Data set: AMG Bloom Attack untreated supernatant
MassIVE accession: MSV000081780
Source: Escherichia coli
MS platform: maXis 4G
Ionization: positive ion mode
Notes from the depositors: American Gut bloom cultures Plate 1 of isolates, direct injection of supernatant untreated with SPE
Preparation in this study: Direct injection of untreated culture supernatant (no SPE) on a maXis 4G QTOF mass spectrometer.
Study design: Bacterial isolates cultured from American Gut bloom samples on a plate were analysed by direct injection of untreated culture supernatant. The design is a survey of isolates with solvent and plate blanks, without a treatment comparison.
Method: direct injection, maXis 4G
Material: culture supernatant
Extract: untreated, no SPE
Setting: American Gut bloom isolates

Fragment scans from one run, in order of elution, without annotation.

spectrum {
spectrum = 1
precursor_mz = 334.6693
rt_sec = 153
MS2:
- peak 326.158 743
- peak 309.134 943
- peak 229.144 4672
- peak 229.102 857
- peak 212.094 4663
- peak 202.117 844
- peak 201.115 9999
- peak 195.070 985
- peak 184.100 1820
- peak 167.073 1478
- peak 156.095 1503
- peak 141.098 846
- peak 125.066 963
- peak 86.093 4287
}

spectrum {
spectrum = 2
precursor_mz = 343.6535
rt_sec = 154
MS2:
- peak 311.138 1044
- peak 230.124 1203
- peak 229.122 9999
- peak 214.099 3291
- peak 197.075 808
- peak 186.109 1294
- peak 169.083 1594
- peak 156.072 1929
- peak 155.059 813
- peak 142.077 3891
- peak 127.068 863
- peak 120.063 811
- peak 112.071 1332
- peak 86.084 866
}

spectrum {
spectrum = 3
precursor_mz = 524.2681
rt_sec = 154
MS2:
- peak 409.221 2558
- peak 381.231 1271
- peak 313.149 1468
- peak 312.147 9999
- peak 310.168 4060
- peak 215.109 948
- peak 213.129 2236
- peak 198.104 1174
- peak 197.100 9779
- peak 185.138 2145
- peak 170.112 965
- peak 169.109 8129
- peak 116.053 2842
- peak 86.083 1377
}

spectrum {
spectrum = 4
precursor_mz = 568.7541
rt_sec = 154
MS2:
- peak 468.180 641
- peak 339.153 779
- peak 284.082 440
- peak 231.077 1026
- peak 230.080 9999
- peak 226.087 1799
- peak 214.088 515
- peak 213.056 1043
- peak 198.095 763
- peak 197.100 388
- peak 186.097 1200
- peak 129.084 767
- peak 115.069 437
- peak 86.084 1316
}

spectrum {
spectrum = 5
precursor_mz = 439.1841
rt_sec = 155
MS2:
- peak 439.185 8202
- peak 327.131 651
- peak 326.128 4130
- peak 325.152 1008
- peak 324.150 6059
- peak 296.162 354
- peak 229.099 4231
- peak 212.095 1012
- peak 211.093 9999
- peak 184.108 620
- peak 183.105 5795
- peak 116.042 2287
- peak 98.035 478
- peak 86.075 3947
}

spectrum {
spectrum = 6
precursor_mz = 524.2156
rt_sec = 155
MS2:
- peak 409.181 3376
- peak 381.193 906
- peak 313.119 1776
- peak 312.116 9921
- peak 311.138 735
- peak 310.137 4069
- peak 215.086 1006
- peak 213.108 2536
- peak 198.084 1182
- peak 197.081 9999
- peak 185.120 2115
- peak 169.092 7846
- peak 116.042 2942
- peak 86.075 1949
}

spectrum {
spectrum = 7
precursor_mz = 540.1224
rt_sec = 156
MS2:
- peak 409.104 671
- peak 316.079 862
- peak 308.091 895
- peak 228.056 2042
- peak 216.068 1089
- peak 215.065 9999
- peak 211.072 982
- peak 201.073 809
- peak 200.071 6279
- peak 183.087 1481
- peak 183.051 899
- peak 155.064 1401
- peak 141.054 923
- peak 86.067 2252
}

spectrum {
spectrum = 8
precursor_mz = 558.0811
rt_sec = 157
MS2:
- peak 362.037 215
- peak 361.035 2196
- peak 360.032 9999
- peak 264.025 446
- peak 263.023 2795
- peak 199.056 315
- peak 171.074 309
- peak 125.999 222
}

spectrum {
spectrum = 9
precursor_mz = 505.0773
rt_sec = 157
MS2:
- peak 468.038 200
- peak 277.033 416
- peak 249.050 1029
- peak 231.014 285
- peak 230.057 1232
- peak 230.012 1944
- peak 229.053 9999
- peak 226.019 494
- peak 212.992 248
- peak 197.040 225
- peak 136.015 2077
- peak 86.058 814
}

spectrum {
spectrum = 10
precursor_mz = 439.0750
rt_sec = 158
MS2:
- peak 439.076 8168
- peak 327.049 619
- peak 326.047 3806
- peak 325.072 1040
- peak 324.069 5732
- peak 230.046 563
- peak 229.042 4023
- peak 213.055 982
- peak 212.042 1139
- peak 211.041 9999
- peak 184.061 547
- peak 183.059 5639
- peak 116.014 2795
- peak 86.053 4375
}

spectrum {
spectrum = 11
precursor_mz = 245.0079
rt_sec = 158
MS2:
- peak 245.009 9999
- peak 217.028 998
- peak 197.028 205
- peak 172.027 352
- peak 155.002 290
- peak 153.997 3979
- peak 152.991 628
- peak 148.003 236
- peak 137.004 227
- peak 125.009 174
- peak 121.024 428
- peak 120.021 4384
- peak 98.011 1007
- peak 91.012 267
}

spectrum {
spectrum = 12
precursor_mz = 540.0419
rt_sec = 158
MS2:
- peak 418.033 687
- peak 316.030 617
- peak 308.045 721
- peak 228.022 1471
- peak 216.037 1123
- peak 215.033 9999
- peak 211.040 682
- peak 201.036 629
- peak 200.041 5288
- peak 183.059 1434
- peak 183.023 720
- peak 155.041 893
- peak 141.033 657
- peak 86.054 1893
}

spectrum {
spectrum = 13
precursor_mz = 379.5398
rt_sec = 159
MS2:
- peak 344.029 8227
- peak 326.027 2414
- peak 268.046 5473
- peak 245.020 8808
- peak 229.016 3762
- peak 227.002 6337
- peak 217.037 8954
- peak 199.020 2500
- peak 171.037 5600
- peak 143.054 5263
- peak 120.028 4675
- peak 118.034 9999
- peak 102.009 5073
- peak 84.007 2409
}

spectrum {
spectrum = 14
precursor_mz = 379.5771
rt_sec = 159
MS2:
- peak 344.064 7607
- peak 326.059 2768
- peak 268.073 5214
- peak 245.044 7909
- peak 229.039 3405
- peak 227.025 6821
- peak 217.059 8769
- peak 199.039 2605
- peak 171.054 5912
- peak 143.068 6616
- peak 120.039 5454
- peak 118.045 9999
- peak 102.020 5463
- peak 84.015 2793
}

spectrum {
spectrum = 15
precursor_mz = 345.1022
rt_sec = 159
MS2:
- peak 252.067 1087
- peak 251.064 8412
- peak 234.044 601
- peak 230.078 735
- peak 229.077 6274
- peak 223.079 5034
- peak 217.074 650
- peak 183.086 614
- peak 178.073 3105
- peak 166.003 785
- peak 138.018 730
- peak 116.030 3857
- peak 110.033 9999
- peak 86.066 2333
}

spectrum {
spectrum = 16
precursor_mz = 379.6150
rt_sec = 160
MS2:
- peak 344.097 7592
- peak 326.090 1614
- peak 268.100 4379
- peak 245.068 8232
- peak 229.063 3586
- peak 227.047 6664
- peak 217.081 9027
- peak 199.060 1974
- peak 183.069 2450
- peak 171.071 4758
- peak 143.083 6205
- peak 120.051 4274
- peak 118.057 9999
- peak 102.030 5414
}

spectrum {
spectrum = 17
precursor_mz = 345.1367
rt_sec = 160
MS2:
- peak 252.092 971
- peak 251.089 9154
- peak 230.102 1038
- peak 229.099 8285
- peak 223.100 4870
- peak 217.098 841
- peak 183.104 991
- peak 178.090 2907
- peak 166.019 552
- peak 138.032 864
- peak 116.042 3811
- peak 111.047 726
- peak 110.044 9999
- peak 86.075 2231
}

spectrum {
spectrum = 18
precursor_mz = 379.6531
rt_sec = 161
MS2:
- peak 344.132 7109
- peak 268.127 3049
- peak 245.093 8481
- peak 229.118 2467
- peak 229.085 3984
- peak 227.069 4314
- peak 217.103 7446
- peak 199.078 2820
- peak 171.088 4362
- peak 143.097 5639
- peak 120.062 2927
- peak 118.069 9999
- peak 102.040 4033
- peak 86.084 2771
}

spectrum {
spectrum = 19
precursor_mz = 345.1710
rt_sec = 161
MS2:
- peak 255.136 694
- peak 252.112 976
- peak 251.113 8993
- peak 244.094 756
- peak 230.126 731
- peak 229.122 5693
- peak 223.123 3889
- peak 183.124 835
- peak 178.109 3913
- peak 178.088 768
- peak 166.038 817
- peak 116.055 3513
- peak 110.055 9999
- peak 86.084 3108
}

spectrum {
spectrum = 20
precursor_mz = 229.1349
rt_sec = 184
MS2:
- peak 229.136 9999
- peak 212.081 219
- peak 211.120 445
- peak 181.097 1256
- peak 171.888 219
- peak 169.084 219
- peak 149.076 705
- peak 149.056 219
- peak 148.077 9047
- peak 122.096 445
- peak 118.088 219
- peak 108.045 5414
- peak 94.026 663
- peak 86.095 353
}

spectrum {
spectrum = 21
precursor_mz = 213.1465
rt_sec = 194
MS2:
- peak 213.146 9999
- peak 211.137 828
- peak 211.121 520
- peak 191.114 655
- peak 186.070 906
- peak 161.056 559
- peak 152.066 462
- peak 151.075 578
- peak 148.935 616
- peak 143.996 578
- peak 140.054 501
- peak 113.035 443
- peak 87.096 539
- peak 84.960 751
}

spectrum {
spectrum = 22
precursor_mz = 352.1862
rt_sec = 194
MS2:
- peak 352.188 4052
- peak 237.171 348
- peak 236.110 878
- peak 235.108 9999
- peak 235.072 723
- peak 180.126 469
- peak 179.118 6454
- peak 137.106 549
- peak 123.059 984
- peak 123.038 449
- peak 120.081 469
- peak 116.069 321
- peak 86.094 315
- peak 84.041 335
}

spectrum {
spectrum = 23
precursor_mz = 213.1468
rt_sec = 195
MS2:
- peak 213.147 9999
- peak 211.080 453
- peak 199.072 512
- peak 164.075 532
- peak 139.128 728
- peak 136.049 551
- peak 110.076 689
- peak 100.078 413
- peak 99.064 551
- peak 98.058 453
- peak 95.008 295
- peak 86.098 689
}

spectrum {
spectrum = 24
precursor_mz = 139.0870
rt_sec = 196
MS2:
- peak 139.085 9999
- peak 121.080 1766
- peak 121.043 595
- peak 115.968 397
- peak 111.091 516
- peak 94.062 555
}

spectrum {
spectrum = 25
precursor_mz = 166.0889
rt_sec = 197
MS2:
- peak 166.091 4926
- peak 152.095 876
- peak 151.079 803
- peak 149.054 730
- peak 139.117 876
- peak 138.058 949
- peak 131.040 1313
- peak 124.085 3029
- peak 122.088 949
- peak 121.088 2627
- peak 120.081 9999
- peak 86.093 1277
- peak 84.999 1022
- peak 84.952 730
}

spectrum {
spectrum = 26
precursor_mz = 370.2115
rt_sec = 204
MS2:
- peak 302.132 1076
- peak 301.131 6176
- peak 274.137 1420
- peak 273.133 9999
- peak 230.161 1496
- peak 229.155 6074
- peak 211.141 1351
- peak 206.055 3008
- peak 188.047 1106
- peak 183.150 1710
- peak 179.069 672
- peak 178.061 7489
- peak 160.050 1457
- peak 86.094 679
}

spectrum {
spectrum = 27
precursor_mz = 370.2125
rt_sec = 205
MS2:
- peak 302.128 750
- peak 301.132 8861
- peak 274.135 1832
- peak 273.136 9999
- peak 230.158 2395
- peak 229.156 9828
- peak 207.064 1385
- peak 206.056 5600
- peak 188.042 1991
- peak 183.149 1904
- peak 179.069 707
- peak 178.062 6191
- peak 160.053 1400
- peak 86.095 1891
}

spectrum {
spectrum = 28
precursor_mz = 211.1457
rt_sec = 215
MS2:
- peak 211.146 9999
- peak 183.155 1456
- peak 178.108 340
- peak 170.100 340
- peak 169.077 1481
- peak 154.058 364
- peak 141.089 340
- peak 139.070 388
- peak 126.048 340
- peak 114.090 352
- peak 98.059 874
- peak 86.097 1529
- peak 83.975 316
- peak 80.047 485
}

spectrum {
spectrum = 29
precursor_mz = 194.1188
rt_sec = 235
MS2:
- peak 194.120 9999
- peak 183.063 433
- peak 170.915 567
- peak 157.071 767
- peak 147.094 433
- peak 135.011 666
- peak 128.986 733
- peak 126.097 767
- peak 120.058 700
- peak 109.099 400
- peak 107.071 1033
- peak 107.049 633
- peak 89.058 1500
- peak 83.073 500
}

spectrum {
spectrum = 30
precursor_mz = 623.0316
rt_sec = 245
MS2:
- peak 623.031 9999
- peak 540.012 4438
- peak 477.989 4594
- peak 475.995 3604
- peak 455.985 3784
- peak 415.977 2763
- peak 413.981 2930
- peak 393.971 3000
- peak 331.953 2663
- peak 287.948 2624
- peak 247.931 3328
- peak 246.923 3595
- peak 245.938 7723
- peak 243.943 3990
}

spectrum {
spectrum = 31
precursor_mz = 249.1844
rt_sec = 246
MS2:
- peak 249.181 9999
- peak 235.103 1428
- peak 227.116 1428
- peak 216.983 1095
- peak 187.112 904
- peak 163.041 1047
- peak 156.020 1523
- peak 153.102 1047
- peak 146.036 1238
- peak 142.098 1095
- peak 141.064 1190
- peak 120.034 1142
- peak 115.961 809
- peak 84.055 1190
}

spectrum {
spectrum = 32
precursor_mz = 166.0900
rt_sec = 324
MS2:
- peak 162.009 726
- peak 161.974 462
- peak 150.067 908
- peak 149.060 710
- peak 139.086 660
- peak 138.993 446
- peak 125.077 973
- peak 124.086 3300
- peak 123.983 511
- peak 121.087 1319
- peak 120.080 9999
- peak 108.073 611
- peak 91.056 495
- peak 84.959 1633
}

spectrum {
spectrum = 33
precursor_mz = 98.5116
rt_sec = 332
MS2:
- peak 97.009 932
- peak 96.008 3051
- peak 88.004 2330
- peak 87.004 9999
- peak 82.998 1229
- peak 78.998 932
- peak 78.000 1144
}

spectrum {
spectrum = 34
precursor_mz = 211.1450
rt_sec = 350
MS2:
- peak 211.146 9999
- peak 196.121 374
- peak 195.083 421
- peak 195.037 374
- peak 193.101 390
- peak 183.145 873
- peak 174.049 390
- peak 168.081 1030
- peak 150.065 390
- peak 143.994 374
- peak 114.086 468
- peak 98.063 1030
- peak 98.041 359
- peak 86.096 1700
}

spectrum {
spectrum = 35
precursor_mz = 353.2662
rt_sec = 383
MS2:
- peak 353.269 9999
- peak 331.277 645
- peak 315.157 745
- peak 313.300 695
- peak 287.866 745
- peak 281.119 670
- peak 246.216 868
- peak 230.124 893
- peak 158.964 745
- peak 158.062 819
- peak 145.110 769
- peak 133.107 794
- peak 110.074 695
- peak 95.016 1290
}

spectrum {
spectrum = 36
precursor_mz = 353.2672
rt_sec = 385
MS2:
- peak 353.270 9999
- peak 332.316 1678
- peak 331.308 2036
- peak 315.144 1107
- peak 313.290 714
- peak 301.089 1142
- peak 296.319 714
- peak 230.146 1571
- peak 197.124 1000
- peak 191.181 1142
- peak 142.944 1142
- peak 121.072 1036
- peak 120.081 964
- peak 117.073 964
}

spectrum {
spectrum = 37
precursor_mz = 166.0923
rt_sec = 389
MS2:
- peak 166.096 5058
- peak 149.058 1145
- peak 148.071 477
- peak 131.052 534
- peak 125.075 973
- peak 124.086 6869
- peak 122.068 477
- peak 120.080 9999
- peak 112.087 439
- peak 107.052 439
- peak 103.057 382
- peak 102.055 382
- peak 84.962 611
- peak 84.032 363
}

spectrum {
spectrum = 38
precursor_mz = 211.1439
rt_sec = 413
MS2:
- peak 211.146 9999
- peak 195.140 746
- peak 193.103 480
- peak 169.058 746
- peak 168.947 640
- peak 168.068 613
- peak 156.879 480
- peak 155.155 666
- peak 141.105 613
- peak 138.132 960
- peak 133.039 560
- peak 114.082 533
- peak 98.057 453
- peak 86.096 1466
}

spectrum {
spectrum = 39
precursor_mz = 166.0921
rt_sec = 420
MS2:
- peak 166.095 6835
- peak 162.008 353
- peak 150.064 353
- peak 149.063 573
- peak 125.084 603
- peak 124.086 6542
- peak 124.064 573
- peak 123.089 750
- peak 121.081 926
- peak 120.081 9999
- peak 120.031 338
- peak 107.061 588
- peak 84.042 368
- peak 80.991 471
}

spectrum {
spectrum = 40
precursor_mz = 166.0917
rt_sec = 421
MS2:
- peak 149.100 316
- peak 148.084 398
- peak 125.093 609
- peak 124.087 4204
- peak 121.084 1089
- peak 121.059 281
- peak 120.080 9999
- peak 107.969 234
- peak 107.075 234
- peak 107.060 269
- peak 84.081 281
- peak 84.044 328
- peak 83.061 363
- peak 80.061 375
}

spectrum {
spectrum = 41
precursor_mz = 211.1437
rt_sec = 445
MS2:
- peak 211.141 9999
- peak 193.079 461
- peak 193.016 1165
- peak 183.156 732
- peak 183.125 759
- peak 168.081 1138
- peak 155.154 732
- peak 154.079 1382
- peak 133.078 840
- peak 122.098 596
- peak 116.067 786
- peak 115.096 488
- peak 98.062 461
- peak 86.093 704
}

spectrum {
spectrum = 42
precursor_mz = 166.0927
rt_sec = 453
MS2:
- peak 148.084 482
- peak 138.093 469
- peak 125.095 697
- peak 125.076 764
- peak 124.087 6084
- peak 123.095 884
- peak 122.080 509
- peak 121.092 536
- peak 121.073 348
- peak 120.082 9999
- peak 107.062 416
- peak 103.053 576
- peak 95.062 469
- peak 84.036 563
}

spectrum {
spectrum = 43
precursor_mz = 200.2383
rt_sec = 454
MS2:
- peak 200.239 9999
- peak 183.053 694
- peak 175.957 694
- peak 171.092 694
- peak 161.993 1061
- peak 156.982 898
- peak 147.119 653
- peak 146.113 1224
- peak 144.923 980
- peak 140.109 1061
- peak 137.964 980
- peak 113.946 1020
- peak 84.046 857
- peak 80.948 816
}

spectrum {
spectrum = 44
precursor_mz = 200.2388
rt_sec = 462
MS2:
- peak 200.240 9999
- peak 182.098 718
- peak 173.111 608
- peak 163.088 718
- peak 153.951 994
- peak 126.049 552
- peak 118.933 442
- peak 110.082 690
- peak 96.064 746
- peak 86.097 746
- peak 85.099 497
}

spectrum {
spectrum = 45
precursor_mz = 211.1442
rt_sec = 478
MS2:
- peak 211.142 9999
- peak 185.077 650
- peak 170.193 900
- peak 168.079 1650
- peak 154.165 375
- peak 151.153 600
- peak 110.071 575
- peak 86.098 750
- peak 86.046 600
- peak 85.039 500
}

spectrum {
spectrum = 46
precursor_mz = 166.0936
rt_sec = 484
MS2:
- peak 166.097 9999
- peak 148.086 1117
- peak 125.088 842
- peak 124.087 6957
- peak 122.078 531
- peak 122.049 586
- peak 121.086 1410
- peak 120.081 9960
- peak 110.059 586
- peak 103.057 476
- peak 102.955 531
- peak 85.036 549
- peak 84.043 970
- peak 82.067 513
}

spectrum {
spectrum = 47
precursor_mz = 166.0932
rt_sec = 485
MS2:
- peak 151.111 435
- peak 150.071 660
- peak 139.122 435
- peak 131.047 632
- peak 125.092 829
- peak 125.073 1137
- peak 124.086 8170
- peak 123.078 534
- peak 121.083 688
- peak 120.081 9999
- peak 120.041 716
- peak 107.062 590
- peak 84.050 435
- peak 83.060 365
}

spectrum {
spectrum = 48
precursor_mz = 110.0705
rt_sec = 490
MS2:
- peak 110.072 9999
- peak 100.005 933
- peak 98.012 2215
- peak 88.005 729
- peak 86.997 933
}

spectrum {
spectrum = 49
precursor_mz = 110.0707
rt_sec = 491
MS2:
- peak 110.071 9999
- peak 97.009 1437
- peak 88.005 1134
}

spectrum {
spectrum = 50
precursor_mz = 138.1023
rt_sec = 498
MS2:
- peak 138.101 9999
- peak 120.081 787
- peak 110.095 899
- peak 98.068 1124
- peak 80.951 973
}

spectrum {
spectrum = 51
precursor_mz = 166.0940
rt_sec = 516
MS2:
- peak 166.097 8959
- peak 149.059 617
- peak 148.087 803
- peak 125.083 1482
- peak 124.145 298
- peak 124.087 8417
- peak 121.084 555
- peak 121.060 278
- peak 120.081 9999
- peak 109.074 319
- peak 107.061 257
- peak 103.052 473
- peak 102.045 288
- peak 96.081 278
}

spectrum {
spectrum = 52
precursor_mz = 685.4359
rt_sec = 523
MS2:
- peak 685.438 9999
- peak 607.304 292
- peak 478.321 327
- peak 364.354 397
- peak 340.987 280
- peak 293.146 397
- peak 282.283 269
- peak 239.099 269
- peak 235.163 444
- peak 231.111 397
- peak 192.082 269
- peak 146.017 374
- peak 117.092 269
- peak 99.082 327
}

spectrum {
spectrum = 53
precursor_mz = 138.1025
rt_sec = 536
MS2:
- peak 138.106 9999
- peak 136.136 1122
- peak 122.076 583
- peak 121.070 1435
- peak 110.075 1345
- peak 106.061 1031
- peak 95.061 1211
- peak 81.052 1031
- peak 80.948 808
}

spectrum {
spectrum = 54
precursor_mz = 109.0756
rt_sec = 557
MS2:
- peak 109.077 9999
- peak 84.045 501
}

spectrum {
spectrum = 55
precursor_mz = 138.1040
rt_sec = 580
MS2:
- peak 138.104 9999
- peak 122.099 1489
- peak 118.982 397
- peak 110.069 595
- peak 96.086 595
- peak 80.047 645
}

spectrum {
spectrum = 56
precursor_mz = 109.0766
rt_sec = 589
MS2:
- peak 109.078 9999
- peak 97.011 1085
}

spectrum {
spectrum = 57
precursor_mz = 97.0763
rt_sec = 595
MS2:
- peak 97.077 9999
- peak 97.051 1133
}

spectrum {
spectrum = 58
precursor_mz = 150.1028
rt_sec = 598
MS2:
- peak 150.105 9999
- peak 133.012 1335
- peak 132.102 1335
- peak 124.081 1174
- peak 123.081 1821
- peak 119.074 972
- peak 110.080 931
- peak 110.062 810
- peak 109.080 850
- peak 108.064 850
- peak 105.040 890
- peak 97.075 850
- peak 81.069 972
- peak 80.949 1578
}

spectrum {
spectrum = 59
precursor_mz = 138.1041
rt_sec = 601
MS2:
- peak 138.104 9999
- peak 136.101 142
- peak 124.090 275
- peak 123.083 217
- peak 122.105 150
- peak 121.097 208
- peak 121.070 459
- peak 98.098 217
- peak 97.077 467
- peak 96.069 258
- peak 91.056 225
- peak 80.049 350
}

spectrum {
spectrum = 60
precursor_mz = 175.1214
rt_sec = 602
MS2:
- peak 175.122 9999
- peak 159.095 595
- peak 158.098 434
- peak 155.076 498
- peak 140.101 530
- peak 133.930 498
- peak 133.072 595
- peak 130.097 547
- peak 120.080 370
- peak 119.090 370
- peak 118.089 691
- peak 117.059 402
- peak 84.083 354
- peak 83.927 514
}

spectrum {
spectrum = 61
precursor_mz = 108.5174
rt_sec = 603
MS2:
- peak 107.010 1055
- peak 106.015 1252
- peak 105.006 769
- peak 99.964 791
- peak 99.949 395
- peak 98.013 1142
- peak 97.009 1296
- peak 96.009 5185
- peak 95.008 1099
- peak 90.948 417
- peak 88.003 703
- peak 87.004 9999
- peak 85.935 527
}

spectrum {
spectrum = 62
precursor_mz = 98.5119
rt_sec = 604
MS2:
- peak 97.010 1697
- peak 96.009 8612
- peak 95.008 243
- peak 90.947 406
- peak 88.003 570
- peak 87.004 9999
- peak 86.005 284
- peak 77.999 702
}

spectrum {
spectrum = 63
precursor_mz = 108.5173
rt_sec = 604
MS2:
- peak 105.014 618
- peak 99.012 250
- peak 96.009 6991
- peak 95.012 594
- peak 87.004 9999
- peak 86.005 360
- peak 77.999 801
}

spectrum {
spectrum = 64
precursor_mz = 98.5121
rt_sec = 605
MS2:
- peak 97.009 941
- peak 96.009 9218
- peak 95.013 381
- peak 90.948 428
- peak 88.005 312
- peak 87.004 9999
- peak 86.007 418
- peak 77.999 1008
}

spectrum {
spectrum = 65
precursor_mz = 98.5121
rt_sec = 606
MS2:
- peak 97.009 950
- peak 96.009 8007
- peak 95.009 220
- peak 90.947 267
- peak 88.004 370
- peak 87.004 9999
- peak 86.007 489
- peak 77.998 587
}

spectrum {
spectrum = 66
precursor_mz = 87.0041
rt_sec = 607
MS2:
- peak 87.003 9999
- peak 77.005 2426
- peak 75.012 1775
}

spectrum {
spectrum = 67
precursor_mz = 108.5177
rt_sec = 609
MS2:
- peak 105.015 818
- peak 96.009 8993
- peak 95.012 609
- peak 87.004 9999
- peak 86.006 952
- peak 77.998 701
}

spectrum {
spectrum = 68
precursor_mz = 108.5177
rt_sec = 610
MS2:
- peak 105.015 909
- peak 99.949 284
- peak 99.009 212
- peak 98.016 237
- peak 97.010 244
- peak 96.009 7665
- peak 95.012 783
- peak 90.949 235
- peak 87.004 9999
- peak 86.007 909
- peak 82.996 205
- peak 77.999 837
}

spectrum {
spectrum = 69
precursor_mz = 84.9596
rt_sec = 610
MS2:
- peak 84.960 9999
- peak 83.013 951
}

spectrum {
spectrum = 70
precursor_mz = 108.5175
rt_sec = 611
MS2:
- peak 105.015 778
- peak 99.013 278
- peak 98.015 205
- peak 96.009 8163
- peak 95.010 488
- peak 87.004 9999
- peak 86.006 817
- peak 77.998 865
}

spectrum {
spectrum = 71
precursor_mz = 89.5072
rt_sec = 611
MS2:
- peak 87.004 9999
- peak 78.000 298
}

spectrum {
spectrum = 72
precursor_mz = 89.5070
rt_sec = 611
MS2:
- peak 87.004 9999
- peak 86.006 532
- peak 82.996 290
- peak 77.999 445
}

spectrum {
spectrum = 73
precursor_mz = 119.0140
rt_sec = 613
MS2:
- peak 117.015 1724
- peak 113.964 5517
- peak 112.982 5791
- peak 112.955 1724
- peak 111.964 2345
- peak 107.972 3518
- peak 106.033 2276
- peak 105.014 3103
- peak 97.006 2482
- peak 96.010 9999
- peak 94.959 2690
- peak 89.964 2206
- peak 79.999 1861
- peak 76.932 8965
}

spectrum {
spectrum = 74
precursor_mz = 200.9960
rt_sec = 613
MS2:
- peak 195.998 1006
- peak 180.022 1088
- peak 177.980 9999
- peak 176.973 780
- peak 159.969 3305
- peak 158.956 760
- peak 157.011 780
- peak 150.957 821
- peak 149.983 1211
- peak 148.969 760
- peak 147.971 1478
- peak 133.990 1437
- peak 131.975 4189
- peak 102.942 842
}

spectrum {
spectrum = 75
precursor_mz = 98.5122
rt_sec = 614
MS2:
- peak 97.009 543
- peak 96.009 8085
- peak 95.012 211
- peak 90.948 310
- peak 88.022 224
- peak 87.004 9999
- peak 86.006 255
- peak 78.001 508
}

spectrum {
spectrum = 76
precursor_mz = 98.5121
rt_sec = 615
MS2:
- peak 97.010 685
- peak 96.009 8573
- peak 95.010 409
- peak 90.947 266
- peak 87.004 9999
- peak 86.007 577
- peak 77.999 925
}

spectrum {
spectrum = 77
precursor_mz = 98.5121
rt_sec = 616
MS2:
- peak 97.009 623
- peak 96.009 9999
- peak 95.011 443
- peak 90.948 900
- peak 88.003 231
- peak 87.004 9315
- peak 86.007 312
- peak 78.000 851
}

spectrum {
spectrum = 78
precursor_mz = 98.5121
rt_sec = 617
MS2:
- peak 97.011 376
- peak 96.009 7387
- peak 95.011 504
- peak 90.948 526
- peak 88.005 376
- peak 87.004 9999
- peak 86.007 590
- peak 78.000 759
}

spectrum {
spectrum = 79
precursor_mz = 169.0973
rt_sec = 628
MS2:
- peak 169.095 9999
- peak 162.106 1037
- peak 151.093 870
- peak 147.992 1103
- peak 147.944 1171
- peak 146.133 936
- peak 142.106 870
- peak 138.078 1405
- peak 133.967 870
- peak 128.972 836
- peak 126.092 1003
- peak 121.069 1003
- peak 107.073 736
- peak 97.009 1003
}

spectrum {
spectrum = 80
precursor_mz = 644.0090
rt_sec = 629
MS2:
- peak 644.016 9999
- peak 574.341 1023
- peak 569.222 1970
- peak 547.773 1401
- peak 498.285 1174
- peak 463.719 1250
- peak 431.804 1363
- peak 355.879 1061
- peak 355.343 1023
- peak 338.855 1250
- peak 321.071 1061
- peak 283.780 1061
- peak 167.955 1212
- peak 144.950 909
}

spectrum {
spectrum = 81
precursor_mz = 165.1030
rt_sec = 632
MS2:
- peak 165.103 6308
- peak 162.002 1031
- peak 143.999 1071
- peak 142.993 952
- peak 142.964 1071
- peak 124.113 1389
- peak 124.087 1745
- peak 124.036 1310
- peak 120.080 6825
- peak 119.969 952
- peak 118.946 1587
- peak 110.059 952
- peak 102.950 2182
- peak 84.961 9999
}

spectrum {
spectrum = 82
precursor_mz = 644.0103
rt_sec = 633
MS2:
- peak 644.004 9999
- peak 553.841 1278
- peak 512.847 1241
- peak 441.172 1053
- peak 439.332 1053
- peak 438.979 1128
- peak 433.232 1015
- peak 424.784 1090
- peak 350.821 1278
- peak 344.005 1466
- peak 336.159 1354
- peak 330.858 977
- peak 319.095 1278
- peak 201.008 1730
}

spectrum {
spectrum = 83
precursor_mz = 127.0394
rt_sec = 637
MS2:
- peak 127.038 9999
- peak 116.972 491
- peak 116.941 399
- peak 109.027 2790
- peak 102.948 767
- peak 99.894 337
- peak 98.061 644
- peak 90.946 613
- peak 89.940 583
- peak 86.095 613
- peak 84.959 4692
- peak 81.057 1104
}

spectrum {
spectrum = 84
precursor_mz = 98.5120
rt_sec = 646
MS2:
- peak 97.012 602
- peak 96.009 4423
- peak 95.012 688
- peak 88.070 568
- peak 87.004 9999
- peak 86.007 1136
}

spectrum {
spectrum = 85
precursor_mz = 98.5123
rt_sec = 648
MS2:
- peak 97.011 648
- peak 96.008 6435
- peak 95.011 713
- peak 90.948 583
- peak 89.933 713
- peak 88.023 605
- peak 87.004 9999
- peak 82.017 475
- peak 78.001 842
}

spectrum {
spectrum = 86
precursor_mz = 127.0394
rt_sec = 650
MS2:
- peak 127.037 9999
- peak 119.965 276
- peak 117.020 506
- peak 112.950 337
- peak 111.008 414
- peak 109.032 736
- peak 102.972 1119
- peak 102.948 613
- peak 99.040 353
- peak 84.961 3144
- peak 80.048 399
}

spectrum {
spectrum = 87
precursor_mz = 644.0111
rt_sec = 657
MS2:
- peak 644.015 9999
- peak 638.662 1184
- peak 587.053 1535
- peak 498.552 1578
- peak 435.965 1053
- peak 416.159 1272
- peak 415.168 1053
- peak 413.755 1053
- peak 354.798 1316
- peak 339.233 1448
- peak 327.956 1009
- peak 308.962 1053
- peak 306.022 1140
- peak 289.112 1009
}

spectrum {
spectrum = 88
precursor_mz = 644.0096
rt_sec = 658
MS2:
- peak 644.015 9999
- peak 600.655 1044
- peak 569.522 913
- peak 460.928 1044
- peak 458.930 913
- peak 409.109 870
- peak 402.018 1087
- peak 375.459 1434
- peak 369.106 1261
- peak 331.314 1000
- peak 245.037 870
- peak 179.914 913
- peak 167.071 1305
- peak 84.961 1000
}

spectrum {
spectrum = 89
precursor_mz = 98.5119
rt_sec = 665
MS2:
- peak 96.008 1450
- peak 90.948 1700
- peak 87.005 9999
- peak 77.999 1450
}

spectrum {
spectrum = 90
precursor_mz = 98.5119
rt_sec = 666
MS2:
- peak 96.008 9999
- peak 95.008 871
- peak 90.947 774
- peak 87.004 4936
- peak 86.006 839
}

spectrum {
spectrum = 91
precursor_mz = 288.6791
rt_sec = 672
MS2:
- peak 271.045 479
- peak 257.191 479
- peak 252.153 931
- peak 251.150 7446
- peak 225.142 465
- peak 223.155 5175
- peak 212.149 677
- peak 178.132 1396
- peak 138.061 621
- peak 129.104 536
- peak 116.071 9999
- peak 111.073 663
- peak 110.071 8207
- peak 86.095 3144
}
